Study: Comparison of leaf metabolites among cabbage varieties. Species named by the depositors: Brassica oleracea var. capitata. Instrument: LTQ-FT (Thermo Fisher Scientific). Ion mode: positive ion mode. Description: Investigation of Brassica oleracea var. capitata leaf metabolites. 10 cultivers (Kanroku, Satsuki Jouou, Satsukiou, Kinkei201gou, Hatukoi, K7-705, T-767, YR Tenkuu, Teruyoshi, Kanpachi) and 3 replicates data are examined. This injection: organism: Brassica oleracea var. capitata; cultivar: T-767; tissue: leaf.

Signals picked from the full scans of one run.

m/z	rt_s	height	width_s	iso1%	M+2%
425.266	2070	1.4e4	31	-	-
818.914	2072	1.5e4	42	-	-
379.029	2072	1.2e4	146	-	-
1147.752	2072	1.1e4	14	-	-
143.118	2074	9.1e3	12	-	-
728.365	2076	9.0e3	37	-	-
381.035	2078	3.2e4	33	-	-
625.275	2078	1.9e4	244	-	-
811.440	2078	8.3e3	51	-	-
308.000	2080	1.8e4	16	-	-
378.017	2080	9.4e3	16	-	-
1125.604	2082	5.1e3	12	-	-
541.616	2084	1.1e4	12	-	-
470.342	2084	5.3e3	23	-	-
315.093	2088	1.6e4	29	-	-
540.622	2088	7.5e3	64	-	-
142.097	2090	1.0e4	21	-	-
308.000	2092	1.5e4	10	-	-
379.043	2092	9.2e3	21	-	-
235.173	2092	8.9e3	94	-	-
378.017	2093	9.4e3	19	-	-
223.574	2093	7.5e3	17	-	-
239.211	2093	7.2e3	35	-	-
381.035	2095	3.1e4	18	-	-
228.196	2095	2.7e4	17	-	-
612.289	2095	1.2e4	62	-	-
382.029	2097	2.8e4	85	-	-
249.206	2097	2.0e4	37	-	-
540.928	2097	1.1e4	104	-	-
812.420	2097	9.9e3	23	-	-
727.328	2097	7.9e3	8	-	-
198.185	2103	6.3e3	20	-	-
315.093	2107	1.5e4	27	-	-
811.880	2107	6.6e3	23	-	-
379.044	2111	7.3e3	14	-	-
810.453	2115	7.9e3	27	125	-
381.035	2117	2.5e4	10	-	-
610.295	2117	1.5e4	20	-	-
495.114	2119	1.2e4	33	-	-
611.262	2119	7.7e3	19	-	-
